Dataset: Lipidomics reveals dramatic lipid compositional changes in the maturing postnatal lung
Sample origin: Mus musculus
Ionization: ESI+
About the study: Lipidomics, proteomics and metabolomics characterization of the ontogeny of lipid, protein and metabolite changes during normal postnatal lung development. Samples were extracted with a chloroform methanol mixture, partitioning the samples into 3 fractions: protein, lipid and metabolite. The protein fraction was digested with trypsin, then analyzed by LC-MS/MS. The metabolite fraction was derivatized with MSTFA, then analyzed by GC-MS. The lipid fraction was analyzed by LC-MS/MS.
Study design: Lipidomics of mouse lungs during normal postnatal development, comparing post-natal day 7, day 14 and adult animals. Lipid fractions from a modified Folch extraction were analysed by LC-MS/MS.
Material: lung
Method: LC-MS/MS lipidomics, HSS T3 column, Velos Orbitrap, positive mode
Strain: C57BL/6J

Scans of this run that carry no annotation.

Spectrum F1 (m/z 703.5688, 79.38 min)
m/z,I(rel)
184.001,100
339.296,2
340.347,4
364.326,10
365.302,8
463.380,2
643.629,2
685.559,21
686.602,3

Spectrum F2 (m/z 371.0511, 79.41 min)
m/z,I(rel)
129.073,9
194.971,21
259.123,34
295.084,8
311.082,21
313.172,8
328.924,71
353.148,45
354.128,10
355.013,100

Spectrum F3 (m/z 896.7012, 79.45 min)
m/z,I(rel)
183.983,64
551.515,89
575.545,30
577.541,11
599.478,23
623.564,28
838.708,10
861.860,15
878.673,11
879.760,100

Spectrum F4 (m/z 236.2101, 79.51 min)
m/z,I(rel)
116.967,41
134.978,4
195.034,100

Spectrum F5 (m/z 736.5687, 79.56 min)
m/z,I(rel)
184.072,100
185.076,25
186.076,11

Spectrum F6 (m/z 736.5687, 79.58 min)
m/z,I(rel)
184.002,100
185.005,29
186.076,15
498.355,3
519.500,4
663.504,7
678.520,3
701.655,3
718.621,13
719.576,8

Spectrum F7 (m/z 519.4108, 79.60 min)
m/z,I(rel)
425.255,10
443.336,12
445.235,14
457.294,11
459.307,16
461.360,36
462.356,10
484.336,13
501.350,100
502.358,21

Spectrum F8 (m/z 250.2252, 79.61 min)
m/z,I(rel)
138.110,100
140.029,28
153.075,30
178.149,62
179.170,41
190.103,37
192.199,7
193.143,46
232.193,15
233.251,16

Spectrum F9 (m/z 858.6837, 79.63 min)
m/z,I(rel)
184.004,100
196.104,8
675.536,13
717.662,26
735.743,7
798.592,8
799.627,29
800.618,11
840.703,27
841.734,16

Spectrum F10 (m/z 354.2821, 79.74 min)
m/z,I(rel)
103.046,100
175.042,64
336.249,6
337.184,36

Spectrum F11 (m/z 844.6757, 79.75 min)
m/z,I(rel)
183.951,100
184.931,14
186.021,3
704.800,4
827.741,11
828.745,7

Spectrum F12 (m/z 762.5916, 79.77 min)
m/z,I(rel)
183.982,100
185.042,9
185.992,4
607.527,4
621.497,14
663.423,36
704.546,3
719.458,8
744.588,10
745.598,3

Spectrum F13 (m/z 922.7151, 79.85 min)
m/z,I(rel)
311.175,8
575.479,13
577.509,100
601.550,18
623.618,20
625.667,14
649.536,27
837.764,38
905.068,11
905.747,75

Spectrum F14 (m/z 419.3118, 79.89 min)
m/z,I(rel)
127.103,71
148.979,10
221.096,5
275.033,100
293.194,26
361.270,6
363.187,8
377.078,19
401.357,25
402.278,14

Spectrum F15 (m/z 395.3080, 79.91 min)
m/z,I(rel)
123.021,10
151.140,9
307.167,9
335.236,36
337.225,17
351.271,8
353.233,8
359.274,14
377.307,100
378.226,24

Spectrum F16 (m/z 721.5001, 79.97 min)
m/z,I(rel)
183.965,100
185.121,19
497.582,6
537.490,15
575.517,8
580.588,20
597.515,14
661.429,22
703.066,11
703.669,43

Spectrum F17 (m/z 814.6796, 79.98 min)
m/z,I(rel)
184.002,100
184.958,15
673.589,9
755.629,3
756.562,4
771.473,7
772.587,2
796.620,29

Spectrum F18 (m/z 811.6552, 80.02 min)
m/z,I(rel)
183.981,100
184.998,5
628.606,4
751.637,3
752.581,26
753.573,13
793.775,16

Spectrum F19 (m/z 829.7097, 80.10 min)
m/z,I(rel)
183.979,100
688.637,8
769.421,4
770.511,13
771.595,5
785.448,2
811.695,27
829.722,9

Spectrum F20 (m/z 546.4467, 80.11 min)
m/z,I(rel)
156.118,11
447.314,100
486.280,19
487.337,11
488.385,24
489.325,10
510.820,19
511.555,9
528.461,96
529.412,95

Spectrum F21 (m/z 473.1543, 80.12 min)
m/z,I(rel)
103.075,11
116.967,37
123.079,3
134.977,3
195.034,100
237.081,15
263.044,3
305.091,10
361.153,22
417.217,10

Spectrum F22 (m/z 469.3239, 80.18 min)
m/z,I(rel)
325.259,10
329.241,72
349.273,9
409.378,35
411.288,25
422.763,7
433.314,14
451.333,100
452.241,43
453.036,10

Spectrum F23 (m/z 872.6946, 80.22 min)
m/z,I(rel)
184.022,64
184.986,9
551.510,31
573.597,14
575.509,42
577.531,10
599.504,48
837.847,10
854.770,17
855.789,100

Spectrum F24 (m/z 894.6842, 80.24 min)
m/z,I(rel)
183.980,82
549.526,55
575.619,30
597.529,17
711.741,17
809.748,30
835.604,100
836.685,23
876.832,15
877.786,65

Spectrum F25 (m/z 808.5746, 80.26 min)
m/z,I(rel)
183.991,75
184.923,5
392.231,7
625.606,18
667.599,10
684.738,16
749.479,100
750.552,85
790.708,14
791.619,8

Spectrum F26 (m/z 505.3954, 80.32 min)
m/z,I(rel)
283.092,10
364.357,15
445.338,31
446.499,10
447.295,40
471.295,9
487.364,100
488.381,47
489.193,16
496.934,9

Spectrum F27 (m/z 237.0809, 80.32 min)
m/z,I(rel)
104.948,2
116.967,60
117.970,27
126.941,2
134.978,5
136.934,2
178.122,3
184.070,5
195.035,45
196.038,100

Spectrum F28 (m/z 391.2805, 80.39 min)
m/z,I(rel)
71.095,10
113.078,31
148.954,100
166.922,14
261.058,22
279.078,88
279.888,2
331.177,4
373.243,10
374.203,6

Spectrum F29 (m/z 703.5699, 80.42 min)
m/z,I(rel)
184.020,100
339.214,4
340.366,3
364.346,13
365.235,13
605.562,2
643.585,2
685.581,20
686.612,4

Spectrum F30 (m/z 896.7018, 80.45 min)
m/z,I(rel)
184.005,65
551.522,100
575.642,40
577.634,13
599.476,28
623.505,30
811.686,11
837.738,10
878.823,12
879.788,96

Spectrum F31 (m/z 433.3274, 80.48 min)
m/z,I(rel)
98.984,100
149.022,22
166.060,2
208.952,5
210.948,6

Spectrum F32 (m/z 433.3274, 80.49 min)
m/z,I(rel)
85.114,33
127.073,51
140.992,54
275.024,100
289.124,93
293.082,28
307.222,23
320.865,73
322.796,62
415.343,31

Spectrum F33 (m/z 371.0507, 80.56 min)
m/z,I(rel)
146.971,11
195.002,22
241.227,9
259.067,33
294.979,13
311.106,15
328.939,92
352.280,8
353.166,54
355.060,100

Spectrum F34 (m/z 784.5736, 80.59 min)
m/z,I(rel)
184.025,100
184.981,5
601.551,9
643.615,8
724.525,5
725.547,54
726.536,23
748.729,3
749.623,4
766.765,16

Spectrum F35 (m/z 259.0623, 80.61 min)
m/z,I(rel)
157.120,24
199.195,27
202.238,21
213.167,14
216.196,27
217.113,37
223.149,36
231.221,20
241.183,100
242.204,43

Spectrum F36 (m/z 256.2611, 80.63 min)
m/z,I(rel)
128.063,20
153.054,25
156.198,11
169.144,11
196.066,76
198.182,21
213.183,16
220.263,15
238.107,100
239.103,26

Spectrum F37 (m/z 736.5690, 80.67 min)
m/z,I(rel)
184.072,100
185.075,26
186.076,11

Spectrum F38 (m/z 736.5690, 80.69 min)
m/z,I(rel)
183.999,100
184.966,33
186.047,10
439.418,5
519.586,4
595.464,5
663.491,9
678.589,4
701.638,7
718.674,16

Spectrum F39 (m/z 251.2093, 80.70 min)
m/z,I(rel)
124.116,15
139.128,27
154.086,100
179.164,26
180.210,20
191.106,37
193.205,20
194.136,36
233.173,52
234.190,22

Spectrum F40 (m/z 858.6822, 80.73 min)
m/z,I(rel)
184.007,100
196.186,5
594.515,5
602.615,5
717.692,26
735.653,7
798.623,6
799.594,23
840.779,30
841.569,6

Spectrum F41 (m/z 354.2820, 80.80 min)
m/z,I(rel)
103.068,100
175.045,68
336.356,6
337.212,33

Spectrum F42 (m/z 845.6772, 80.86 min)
m/z,I(rel)
184.020,100
185.045,18
524.558,2
704.794,3
786.559,3
827.850,13
828.781,5

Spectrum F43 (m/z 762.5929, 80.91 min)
m/z,I(rel)
183.996,100
184.957,13
185.988,4
506.235,2
607.441,4
621.530,16
663.453,49
719.507,7
744.575,10
745.568,4

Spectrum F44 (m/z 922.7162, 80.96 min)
m/z,I(rel)
575.590,22
577.580,100
601.529,19
623.558,17
625.662,16
649.494,28
837.693,50
887.817,10
904.895,9
905.850,73

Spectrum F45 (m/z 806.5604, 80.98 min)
m/z,I(rel)
184.021,100
623.625,10
665.568,14
682.740,69
683.762,12
746.648,7
747.572,53
748.516,70
788.639,24
789.657,9

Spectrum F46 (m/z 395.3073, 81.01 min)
m/z,I(rel)
123.139,7
225.065,8
296.681,10
335.267,33
336.191,10
337.160,12
338.254,8
359.323,20
377.285,100
378.326,18

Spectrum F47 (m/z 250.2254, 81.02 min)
m/z,I(rel)
138.066,100
140.099,16
152.184,4
153.093,33
178.116,49
179.140,28
190.071,30
193.190,38
232.101,19
233.192,17

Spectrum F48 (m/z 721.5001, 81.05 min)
m/z,I(rel)
184.020,100
184.954,18
551.642,7
580.333,12
597.498,18
623.676,8
661.460,22
663.439,12
703.470,26
704.458,6

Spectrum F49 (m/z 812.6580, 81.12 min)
m/z,I(rel)
184.024,100
185.024,12
627.581,5
671.603,18
728.705,5
752.612,5
753.593,29
754.605,12
794.810,12
795.635,7

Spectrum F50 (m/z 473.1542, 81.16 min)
m/z,I(rel)
103.075,12
116.967,20
195.035,100
195.099,2
237.081,34
251.122,2
255.117,2
305.092,3
361.154,19
417.216,27

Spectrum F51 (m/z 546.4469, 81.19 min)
m/z,I(rel)
447.319,100
486.515,14
487.354,15
488.349,21
502.436,6
510.797,13
528.349,53
529.397,96
537.852,8
546.441,36

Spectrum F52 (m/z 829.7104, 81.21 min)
m/z,I(rel)
183.963,100
184.782,6
646.492,3
688.691,7
769.585,3
770.546,15
771.582,9
811.685,34

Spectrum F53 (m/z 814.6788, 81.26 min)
m/z,I(rel)
183.991,100
184.942,13
629.576,3
673.523,9
729.536,3
756.539,4
771.541,5
772.460,3
795.849,3
796.770,26

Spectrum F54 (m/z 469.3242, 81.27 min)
m/z,I(rel)
267.032,8
329.185,52
381.260,8
395.233,15
409.292,18
411.270,20
433.344,16
434.390,7
451.266,100
452.352,42

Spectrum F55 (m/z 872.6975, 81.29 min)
m/z,I(rel)
183.958,74
551.481,33
573.475,8
575.490,54
577.517,10
599.455,48
687.779,10
837.827,8
854.837,12
855.733,100

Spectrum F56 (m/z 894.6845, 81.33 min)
m/z,I(rel)
184.082,33
549.520,26
575.580,13
621.551,13
711.686,18
809.703,20
835.673,100
836.652,12
876.835,14
877.853,41

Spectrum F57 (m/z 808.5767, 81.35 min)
m/z,I(rel)
183.999,85
549.526,5
625.535,18
667.591,9
684.674,13
749.523,100
750.535,85
751.359,5
790.630,9
791.685,9

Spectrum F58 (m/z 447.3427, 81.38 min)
m/z,I(rel)
83.115,2
85.112,17
99.056,13
141.059,64
148.916,3
289.051,100
307.118,28
431.053,2

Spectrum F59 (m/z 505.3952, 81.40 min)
m/z,I(rel)
364.259,7
417.298,11
445.489,17
447.116,18
461.382,7
469.312,9
470.424,12
487.437,100
488.386,14
489.147,7

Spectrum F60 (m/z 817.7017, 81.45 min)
m/z,I(rel)
184.005,100
184.988,13
186.008,6
676.594,7
677.674,2
758.687,2
775.613,3
798.942,2
799.843,20
817.703,6

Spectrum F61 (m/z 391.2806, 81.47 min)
m/z,I(rel)
113.092,39
148.939,97
167.037,24
261.182,20
279.086,100
289.317,2
331.241,3
333.364,3
373.304,16
374.311,4

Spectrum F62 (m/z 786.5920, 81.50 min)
m/z,I(rel)
184.005,100
184.982,5
645.418,12
646.545,2
727.593,4
728.643,3
743.501,13
744.572,4
768.669,9
769.590,3

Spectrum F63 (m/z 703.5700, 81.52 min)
m/z,I(rel)
184.029,100
339.328,5
340.351,5
364.176,14
365.210,12
391.279,2
605.552,4
645.559,2
685.548,26
686.447,4

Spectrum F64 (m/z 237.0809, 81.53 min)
m/z,I(rel)
116.967,73
117.970,28
121.099,3
134.978,6
135.981,3
140.054,3
178.122,6
195.035,52
196.038,100
216.785,2

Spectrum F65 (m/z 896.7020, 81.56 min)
m/z,I(rel)
183.960,56
551.467,83
575.502,30
577.553,12
597.485,12
599.575,31
623.479,34
811.667,16
837.622,11
879.750,100

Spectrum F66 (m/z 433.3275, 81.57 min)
m/z,I(rel)
98.984,100
149.022,31
208.952,23
210.949,31
212.944,2
320.918,5
322.916,3
433.334,3

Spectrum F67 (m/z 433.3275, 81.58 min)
m/z,I(rel)
85.104,32
127.040,64
141.130,70
275.119,99
289.160,99
293.138,24
307.196,34
320.877,100
322.970,77
415.225,42

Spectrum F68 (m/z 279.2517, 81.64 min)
m/z,I(rel)
124.111,81
138.127,37
139.122,29
150.127,38
153.137,25
164.142,100
207.184,54
222.195,54
236.210,74
279.255,83

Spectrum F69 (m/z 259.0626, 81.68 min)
m/z,I(rel)
151.115,15
175.184,16
177.205,12
185.093,16
199.151,40
200.117,25
201.066,14
216.989,84
241.105,100
242.121,24

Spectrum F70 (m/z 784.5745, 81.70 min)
m/z,I(rel)
184.013,100
185.000,6
601.685,6
643.641,18
724.648,8
725.555,69
726.651,22
748.752,4
766.635,20
767.629,4

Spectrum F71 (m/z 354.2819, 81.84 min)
m/z,I(rel)
103.051,100
175.023,66
336.198,8
337.166,30

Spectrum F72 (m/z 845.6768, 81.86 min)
m/z,I(rel)
184.015,100
185.040,17
600.733,2
660.761,2
704.657,2
771.519,2
786.614,2
809.780,3
827.658,16
828.780,6

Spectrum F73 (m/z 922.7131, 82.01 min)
m/z,I(rel)
575.585,19
577.486,100
601.513,30
623.589,9
625.653,14
649.566,29
837.684,36
887.776,7
904.562,8
905.801,88

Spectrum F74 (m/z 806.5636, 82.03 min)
m/z,I(rel)
184.000,100
623.641,18
665.537,16
682.749,78
683.587,22
747.481,81
748.519,75
788.129,12
788.840,13
789.706,9

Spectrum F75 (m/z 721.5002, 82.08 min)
m/z,I(rel)
183.971,100
185.061,13
401.181,9
537.494,9
580.459,21
597.555,9
633.617,11
661.631,20
663.334,12
703.537,34

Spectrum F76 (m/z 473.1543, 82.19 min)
m/z,I(rel)
103.075,12
116.967,16
167.153,3
195.035,100
237.081,38
267.118,3
305.090,3
341.152,2
361.153,16
417.216,24

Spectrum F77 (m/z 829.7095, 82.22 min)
m/z,I(rel)
184.037,100
185.110,3
573.538,3
646.541,4
688.750,9
769.410,6
770.463,17
771.587,10
811.743,37
812.795,3

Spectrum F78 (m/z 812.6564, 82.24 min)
m/z,I(rel)
183.992,100
185.042,10
627.612,6
671.618,20
672.674,4
728.613,6
753.582,20
754.570,18
794.045,4
794.688,21

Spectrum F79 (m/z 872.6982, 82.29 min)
m/z,I(rel)
183.979,90
184.953,9
551.603,22
573.483,11
575.495,45
577.495,11
599.485,58
601.567,10
837.874,9
855.724,100

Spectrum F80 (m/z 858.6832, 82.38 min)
m/z,I(rel)
183.968,100
602.748,7
689.669,6
717.777,20
798.789,5
799.626,28
800.765,8
815.628,4
840.670,23
841.597,6

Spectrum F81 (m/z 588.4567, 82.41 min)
m/z,I(rel)
142.086,28
357.114,10
383.310,10
525.450,10
528.404,36
530.271,16
546.430,12
553.520,25
570.474,100
571.474,46

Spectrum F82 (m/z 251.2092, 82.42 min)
m/z,I(rel)
124.053,15
139.110,24
154.056,100
179.164,18
191.105,50
193.119,20
194.106,50
208.183,19
233.164,48
234.208,28

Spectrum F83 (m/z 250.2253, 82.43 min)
m/z,I(rel)
138.071,100
140.178,22
153.086,29
178.171,59
179.083,39
190.155,42
192.191,7
193.153,54
232.192,16
233.113,11

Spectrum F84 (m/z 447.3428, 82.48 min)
m/z,I(rel)
99.052,17
141.055,67
148.958,6
289.072,100
307.104,30
431.159,3

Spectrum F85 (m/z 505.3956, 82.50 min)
m/z,I(rel)
281.312,11
283.060,10
429.300,15
431.377,16
444.774,15
447.316,49
469.521,10
487.357,100
488.363,36
505.401,66

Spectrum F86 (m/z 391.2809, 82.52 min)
m/z,I(rel)
71.099,13
113.108,31
148.944,90
166.982,19
261.016,19
279.066,100
280.009,2
331.185,2
373.259,13
374.228,6

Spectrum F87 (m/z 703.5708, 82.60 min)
m/z,I(rel)
184.018,100
339.378,2
340.257,4
364.302,15
365.303,13
643.574,3
685.573,20
686.610,3

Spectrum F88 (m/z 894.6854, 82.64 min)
m/z,I(rel)
184.069,20
549.530,15
575.580,8
597.583,8
621.576,8
711.588,16
809.638,9
835.607,100
836.536,13
877.668,19

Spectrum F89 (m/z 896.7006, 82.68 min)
m/z,I(rel)
184.024,49
551.511,91
575.494,29
577.555,13
597.496,10
599.543,35
623.488,27
811.648,14
837.699,13
879.797,100

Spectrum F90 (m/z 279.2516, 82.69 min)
m/z,I(rel)
124.111,84
138.127,41
139.122,29
150.127,41
153.137,27
164.142,100
207.184,55
222.195,54
236.210,76
279.254,81

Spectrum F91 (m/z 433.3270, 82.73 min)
m/z,I(rel)
98.984,100
149.022,26
208.951,20
210.948,27
212.946,3
320.916,4
322.915,3
433.329,4

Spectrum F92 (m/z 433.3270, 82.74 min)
m/z,I(rel)
127.090,53
141.035,65
275.022,98
289.086,100
293.132,37
307.139,37
320.856,83
322.885,72
415.299,42
416.298,27

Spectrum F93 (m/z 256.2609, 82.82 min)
m/z,I(rel)
138.026,12
156.150,19
170.044,11
196.137,47
198.158,29
214.136,20
220.127,13
221.089,11
238.114,100
239.132,55

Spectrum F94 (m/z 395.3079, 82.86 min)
m/z,I(rel)
247.932,7
321.196,10
335.216,42
336.045,8
337.265,8
338.156,8
359.284,13
360.321,9
377.215,100
378.236,37

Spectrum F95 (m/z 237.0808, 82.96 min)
m/z,I(rel)
116.967,55
117.971,31
134.978,6
178.122,6
195.034,51
196.038,100

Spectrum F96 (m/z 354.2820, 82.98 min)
m/z,I(rel)
103.051,100
175.032,67
336.282,5
337.162,32

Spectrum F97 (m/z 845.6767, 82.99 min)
m/z,I(rel)
184.027,100
184.980,21
704.697,2
785.417,2
786.686,4
827.747,11
828.684,13

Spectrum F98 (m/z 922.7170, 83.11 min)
m/z,I(rel)
575.562,16
576.848,12
577.639,100
601.569,20
623.602,18
625.661,11
649.549,34
837.770,55
905.059,9
905.833,75

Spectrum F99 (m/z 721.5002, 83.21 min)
m/z,I(rel)
183.992,100
185.082,19
537.541,17
580.595,23
597.574,31
661.461,27
662.500,13
663.568,24
665.493,15
703.709,47

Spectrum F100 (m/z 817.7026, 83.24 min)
m/z,I(rel)
184.010,100
185.023,16
186.146,4
676.572,6
677.526,5
757.685,3
758.786,3
759.636,3
775.731,3
799.682,24
